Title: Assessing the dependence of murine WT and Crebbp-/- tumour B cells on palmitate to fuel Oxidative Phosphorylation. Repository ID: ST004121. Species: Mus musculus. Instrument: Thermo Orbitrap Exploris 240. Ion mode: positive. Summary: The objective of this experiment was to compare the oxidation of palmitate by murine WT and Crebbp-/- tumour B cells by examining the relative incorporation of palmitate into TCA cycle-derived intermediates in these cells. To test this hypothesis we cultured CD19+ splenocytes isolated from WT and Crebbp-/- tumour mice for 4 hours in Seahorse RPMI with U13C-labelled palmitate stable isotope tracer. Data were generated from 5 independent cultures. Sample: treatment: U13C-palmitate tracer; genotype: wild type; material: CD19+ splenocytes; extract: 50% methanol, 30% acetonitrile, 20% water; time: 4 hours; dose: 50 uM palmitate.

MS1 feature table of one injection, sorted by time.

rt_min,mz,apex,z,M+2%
0.11,224.092,4.6e4,-,-
0.16,100.078,5.5e4,-,-
0.24,147.092,9.1e5,-,-
0.24,212.108,4.8e4,-,-
0.44,103.087,9.2e5,-,-
0.44,101.071,2.3e5,-,-
0.44,140.082,6.7e4,-,-
0.44,97.076,5.3e4,-,-
0.66,194.085,9.4e5,-,-
0.68,448.164,4.6e4,-,-
0.69,194.118,7.0e5,-,-
0.75,103.087,5.4e5,-,-
0.75,85.076,5.2e5,-,-
0.75,101.071,1.6e5,-,-
0.75,124.087,1.3e5,-,-
0.79,194.118,7.3e5,-,-
0.80,547.132,5.0e4,-,-
0.82,207.065,4.5e4,-,-
0.88,194.085,9.4e5,-,-
0.91,182.190,7.7e5,-,-
0.91,551.211,1.2e5,-,-
0.91,413.683,5.0e4,-,-
0.93,212.108,6.5e4,-,-
0.96,98.071,2.2e5,-,-
0.96,101.071,1.8e5,-,-
0.96,183.194,1.1e5,-,-
0.96,110.071,7.9e4,-,-
0.96,111.092,5.6e4,-,-
0.96,175.133,4.9e4,-,-
0.97,498.147,4.5e4,-,-
0.99,867.341,6.1e4,-,-
0.99,614.484,4.5e4,-,-
1.02,340.123,1.2e5,-,-
1.10,212.106,8.0e4,-,-
1.13,212.090,3.2e5,-,-
1.13,243.134,5.2e4,-,-
1.16,101.071,2.0e5,-,-
1.16,215.094,1.7e5,-,-
1.16,506.206,1.1e5,-,-
1.16,196.080,8.6e4,-,-
1.18,422.185,1.6e5,-,-
1.18,336.148,1.0e5,-,-
1.19,766.560,6.7e5,1,-
1.19,782.611,2.5e5,-,-
1.19,380.174,1.6e5,-,-
1.19,860.544,1.4e5,-,-
1.19,337.274,1.3e5,-,-
1.19,421.200,9.1e4,-,-
1.21,627.535,4.7e5,1,-
1.21,762.528,4.5e5,1,27
1.21,880.591,3.4e5,1,-
1.21,784.513,3.2e5,1,-
1.21,786.529,3.0e5,-,-
1.21,92.950,2.0e5,-,-
1.21,888.571,2.0e5,-,-
1.21,864.576,1.6e5,-,-
1.21,885.549,1.1e5,-,-
1.21,859.532,9.3e4,-,-
1.22,808.513,7.0e5,1,-
1.22,86.952,5.9e5,-,-
1.22,776.233,5.3e5,1,56
1.22,892.614,4.8e5,1,-
1.22,810.529,3.5e5,1,-
1.22,90.066,2.6e5,-,-
1.22,834.529,2.5e5,1,-
1.22,87.400,1.9e5,-,-
1.22,853.249,1.8e5,-,-
1.22,90.283,1.4e5,-,-
1.22,262.144,1.3e5,-,-
1.22,87.616,1.2e5,-,-
1.22,421.233,1.2e5,-,-
1.24,84.286,8.2e5,-,-
1.24,876.560,7.0e5,1,-
1.24,726.535,5.5e5,-,-
1.24,850.251,3.7e5,1,55
1.24,760.514,3.5e5,-,-
1.24,740.369,3.4e5,-,-
1.24,616.479,3.1e5,-,-
1.24,351.578,2.7e5,-,-
1.24,554.573,2.7e5,-,-
1.24,772.528,2.6e5,1,-
1.24,682.364,2.3e5,-,-
1.24,441.788,2.3e5,-,-
1.24,680.481,2.3e5,-,-
1.24,804.592,1.7e5,-,-
1.24,605.316,1.3e5,-,-
1.25,702.214,9.0e5,1,39
1.25,463.131,7.4e5,1,-
1.25,480.157,6.9e5,1,-
1.25,628.552,5.2e5,1,-
1.25,854.570,5.1e5,-,-
1.25,71.038,3.4e5,-,-
1.25,83.170,3.2e5,-,-
1.25,630.567,2.6e5,-,-
1.25,887.565,2.6e5,-,-
1.25,661.581,2.0e5,-,-
1.25,630.494,1.7e5,-,-
1.25,434.780,1.2e5,-,-
1.25,785.610,1.2e5,-,-
1.27,610.184,8.9e5,1,35
1.27,780.577,8.1e5,1,-
1.27,72.815,5.6e5,-,-
1.27,371.101,4.8e5,-,-
1.27,797.589,4.2e5,-,-
1.27,700.528,3.8e5,-,-
1.27,822.601,3.0e5,1,-
1.27,860.616,2.6e5,-,-
1.27,526.362,2.5e5,-,-
1.27,80.503,2.5e5,-,-
1.27,788.523,2.4e5,-,-
1.27,734.591,2.3e5,-,-
1.27,399.347,2.3e5,-,-
1.27,445.120,2.0e5,-,-
1.27,662.573,1.5e5,-,-
1.28,756.577,8.3e5,-,-
1.28,773.623,7.7e5,-,-
1.28,778.646,7.5e5,-,-
1.28,389.112,7.2e5,-,-
1.28,81.619,5.1e5,-,-
1.28,351.243,5.0e5,-,-
1.28,88.290,4.8e5,-,-
1.28,858.601,4.5e5,1,-
1.28,816.591,4.4e5,-,-
1.28,88.736,4.1e5,-,-
1.28,85.395,4.1e5,-,-
1.28,674.463,4.0e5,-,-
1.28,702.544,3.5e5,-,-
1.28,89.619,3.4e5,-,-
1.28,89.955,3.2e5,-,-
1.28,778.539,2.5e5,1,-
1.28,88.401,2.5e5,-,-
1.28,820.586,2.3e5,-,-
1.28,646.614,2.3e5,-,-
1.28,223.064,1.8e5,-,-
1.28,89.731,1.8e5,-,-
1.28,85.507,1.7e5,-,-
1.28,800.562,1.5e5,-,-
1.30,87.064,9.3e5,-,-
1.30,763.659,8.0e5,-,-
1.30,754.539,7.4e5,1,-
1.30,791.542,6.4e5,-,-
1.30,89.843,6.3e5,-,-
1.30,538.520,3.9e5,-,-
1.30,297.083,3.6e5,-,-
1.30,660.578,3.5e5,-,-
1.30,856.586,3.4e5,1,-
1.30,87.288,3.3e5,-,-
1.30,87.176,2.9e5,-,-
1.30,855.574,2.9e5,-,-
1.30,755.576,2.8e5,-,-
1.30,300.199,2.6e5,-,-
1.30,728.560,2.5e5,-,-
1.30,562.395,2.4e5,-,-
1.30,648.629,2.2e5,-,-
1.31,84.397,9.3e5,-,-
1.31,804.554,6.3e5,-,-
1.31,772.587,5.9e5,1,-
1.31,576.411,4.9e5,-,-
1.31,684.204,4.1e5,-,-
1.31,90.179,4.0e5,-,-
1.31,81.507,3.3e5,-,-
1.31,738.508,3.1e5,-,-
1.31,432.216,3.0e5,-,-
1.31,685.204,3.0e5,1,-
1.31,576.332,2.7e5,-,-
1.31,414.228,2.6e5,-,-
1.31,564.296,2.2e5,-,-
1.31,716.560,2.0e5,-,-
1.31,85.399,1.9e5,-,-
1.31,92.734,1.7e5,-,-
1.31,84.062,1.5e5,-,-
1.33,796.585,9.3e5,-,-
1.33,90.067,8.9e5,-,-
1.33,87.400,7.5e5,-,-
1.33,87.176,6.8e5,-,-
1.33,763.594,5.6e5,-,-
1.33,402.339,3.7e5,-,-
1.33,379.238,3.6e5,-,-
1.33,84.509,3.4e5,-,-
1.33,679.571,3.2e5,-,-
1.33,391.203,3.0e5,-,-
1.33,813.659,2.9e5,-,-
1.33,362.290,2.7e5,-,-
1.33,184.073,2.6e5,-,-
1.33,734.626,2.5e5,-,-
1.33,82.515,2.3e5,-,-
1.33,81.731,2.3e5,-,-
1.33,108.059,2.3e5,-,-
1.33,103.803,2.3e5,-,-
1.33,862.632,2.2e5,1,-
1.33,449.185,2.1e5,-,-
1.33,656.583,1.8e5,-,-
1.33,531.261,1.7e5,-,-
1.33,736.608,1.7e5,-,-
1.33,189.643,1.4e5,-,-
1.34,257.185,9.5e5,-,-
1.34,720.590,9.4e5,-,-
1.34,718.540,8.0e5,1,-
1.34,81.395,7.6e5,-,-
1.34,704.524,7.5e5,1,-
1.34,799.536,7.0e5,-,-
1.34,737.699,4.9e5,-,-
1.34,628.183,3.7e5,-,-
1.34,415.342,3.5e5,-,-
1.34,345.264,3.5e5,-,-
1.34,87.512,3.3e5,-,-
1.34,735.636,3.3e5,-,-
1.34,782.523,3.3e5,-,-
1.34,570.627,3.1e5,-,-
1.34,433.352,3.1e5,-,-
1.34,376.306,2.9e5,-,-
1.34,720.633,2.7e5,-,-
1.34,722.513,2.3e5,-,-
1.34,678.507,2.3e5,-,-
1.34,690.507,2.0e5,-,-
1.34,669.548,2.0e5,-,-
1.34,768.613,1.7e5,-,-
1.34,700.572,1.7e5,-,-
1.36,735.683,9.4e5,-,-
1.36,720.554,9.0e5,1,-
1.36,722.593,7.8e5,1,-
1.36,373.295,7.2e5,1,-
1.36,792.693,7.1e5,-,-
1.36,313.274,6.7e5,-,-
1.36,81.619,6.1e5,-,-
1.36,772.623,5.9e5,-,-
1.36,432.256,5.6e5,-,-
1.36,731.606,4.7e5,-,-
1.36,405.321,4.1e5,-,-
1.36,733.619,3.4e5,-,-
1.36,86.293,3.3e5,-,-
1.36,783.637,3.0e5,-,-
1.36,375.311,2.9e5,-,-
1.36,226.992,2.8e5,-,-
1.36,85.187,2.8e5,-,-
1.36,757.580,2.5e5,-,-
1.36,704.559,2.5e5,-,-
1.36,78.504,2.1e5,-,-
1.36,86.069,2.1e5,-,-
1.36,381.298,1.7e5,-,-
1.36,82.732,1.7e5,-,-
1.36,728.523,1.6e5,-,-
1.36,781.595,1.3e5,-,-
1.38,789.620,7.4e5,1,-
1.38,150.128,6.1e5,-,-
1.38,692.559,3.7e5,-,-
1.38,754.574,3.6e5,-,-
1.38,737.580,3.5e5,-,-
1.38,805.557,3.2e5,-,-
1.38,226.994,2.9e5,-,-
1.38,193.134,2.1e5,-,-
1.38,413.307,2.0e5,-,-
1.39,376.342,9.2e5,-,-
1.39,846.443,9.0e5,1,-
1.39,295.118,8.4e5,-,-
1.39,243.183,8.2e5,-,-
1.39,719.629,7.9e5,-,-
1.39,387.311,7.5e5,1,-
1.39,348.311,7.4e5,-,-
1.39,279.159,7.0e5,-,-
1.39,404.220,6.2e5,-,-
1.39,802.655,5.5e5,1,52
1.39,473.265,5.5e5,-,-
1.39,359.316,5.4e5,-,-
1.39,84.621,5.4e5,-,-
1.39,103.803,4.3e5,-,-
1.39,82.956,4.2e5,-,-
1.39,742.575,4.2e5,1,-
1.39,391.325,4.0e5,-,-
1.39,135.080,3.6e5,-,-
1.39,108.060,3.6e5,-,-
1.39,797.536,3.3e5,-,-
1.39,209.154,3.2e5,-,-
1.39,327.008,3.0e5,-,-
1.39,357.300,2.9e5,-,-
1.39,427.303,2.8e5,-,-
1.39,263.128,2.6e5,-,-
1.39,774.602,2.3e5,-,-
1.39,459.238,1.8e5,-,-
1.41,762.660,7.2e5,-,-
1.41,744.643,5.7e5,-,-
1.41,691.529,5.1e5,-,-
1.41,721.593,4.7e5,-,-
1.41,760.645,3.6e5,-,-
1.41,149.023,2.8e5,-,-
1.41,78.175,2.7e5,-,-
1.41,689.583,2.6e5,-,-
1.41,793.696,2.6e5,-,-
1.41,329.005,2.3e5,-,-
1.41,76.175,2.1e5,-,-
1.41,702.563,1.8e5,-,-
1.41,392.207,1.4e5,-,-
1.42,719.561,5.4e5,-,-
1.42,769.506,5.1e5,-,-
1.42,658.543,5.1e5,1,-
1.42,119.087,5.0e5,-,-
1.42,446.254,3.4e5,-,-
1.42,398.205,3.3e5,-,-
1.42,585.317,3.2e5,-,-
1.42,79.512,3.1e5,-,-
1.42,327.078,2.8e5,-,-
1.42,675.544,2.1e5,-,-
1.42,83.403,2.0e5,-,-
1.42,83.068,1.7e5,-,-
1.44,79.401,8.9e5,-,-
1.44,76.286,8.2e5,-,-
1.44,732.614,7.6e5,-,-
1.44,415.226,5.7e5,-,-
1.44,812.655,4.1e5,-,-
1.44,461.273,3.8e5,-,-
1.44,76.398,3.0e5,-,-
1.44,608.385,2.6e5,-,-
1.44,785.653,2.5e5,-,-
1.44,700.590,2.4e5,-,-
1.44,349.314,2.2e5,-,-
1.44,815.636,2.1e5,-,-
1.44,689.559,2.0e5,-,-
1.44,332.186,1.5e5,-,-
1.44,783.549,1.5e5,-,-
1.45,311.164,7.1e5,1,-
1.45,458.234,6.0e5,-,-
1.45,441.208,4.8e5,-,-
1.45,701.560,4.6e5,-,-
1.45,374.307,4.3e5,-,-
1.45,651.538,3.8e5,-,-
1.45,183.078,2.9e5,-,-
1.45,79.290,2.0e5,-,-
1.45,332.288,1.9e5,-,-
1.45,570.356,1.9e5,-,-
1.45,338.342,1.8e5,-,-
1.47,207.159,4.9e5,-,-
1.47,538.387,3.6e5,-,-
1.47,426.358,3.1e5,-,-
1.47,438.298,2.7e5,-,-
1.47,536.212,1.7e5,-,-
1.47,163.075,1.7e5,-,-
1.47,421.233,1.4e5,-,-
1.47,552.403,1.3e5,-,-
1.48,546.354,6.1e5,1,-
1.48,544.340,4.2e5,1,-
1.48,508.376,4.1e5,-,-
1.48,815.692,4.0e5,-,-
1.48,158.154,3.3e5,-,-
1.48,520.332,3.0e5,-,-
1.48,564.359,2.9e5,-,-
1.48,341.305,2.7e5,-,-
1.48,466.329,2.3e5,-,-
1.48,366.211,1.7e5,-,-
1.48,242.175,1.6e5,-,-
1.48,131.093,1.6e5,-,-
1.50,163.133,8.1e5,-,-
1.50,512.394,5.6e5,-,-
1.50,480.345,4.7e5,-,-
1.50,226.180,4.7e5,-,-
1.50,454.293,3.4e5,-,-
1.50,506.361,2.3e5,-,-
1.51,244.191,5.3e5,-,-
1.51,476.307,3.4e5,-,-
1.51,519.325,2.0e5,-,-
1.51,362.759,1.9e5,-,-
1.51,124.085,1.7e5,-,-
1.51,227.164,1.6e5,-,-
1.53,179.128,8.4e5,-,-
1.53,388.254,4.4e5,-,-
1.53,432.280,3.7e5,-,-
1.53,428.374,3.2e5,-,-
1.53,398.326,2.8e5,-,-
1.53,199.112,2.3e5,-,-
1.53,550.387,2.1e5,-,-
1.53,176.126,1.9e5,-,-
1.54,386.358,4.3e5,-,-
1.54,707.428,3.3e5,1,-
1.54,384.221,3.3e5,-,-
1.54,371.327,3.2e5,-,-
1.54,494.324,2.7e5,-,-
1.54,226.144,2.4e5,-,-
1.54,520.341,1.8e5,-,-
1.56,300.202,7.6e5,-,-
1.56,344.228,6.2e5,-,-
1.56,344.280,6.0e5,-,-
1.56,468.309,4.2e5,-,-
1.56,416.337,3.9e5,-,-
1.56,288.144,2.8e5,-,-
1.56,183.102,2.5e5,-,-
1.56,193.143,2.5e5,-,-
1.56,336.181,2.4e5,-,-
1.56,172.133,2.0e5,-,-
1.56,432.391,1.9e5,-,-
1.56,253.155,1.8e5,-,-
1.57,165.112,8.8e5,-,-
1.57,518.322,7.5e5,-,-
1.57,239.149,6.6e5,-,-
1.57,313.176,6.4e5,-,-
1.57,299.149,3.2e5,-,-
1.57,388.306,3.2e5,-,-
1.57,262.144,2.9e5,-,-
1.57,735.459,2.8e5,-,-
1.57,167.107,2.0e5,-,-
1.57,180.102,2.0e5,-,-
1.57,201.112,1.7e5,-,-
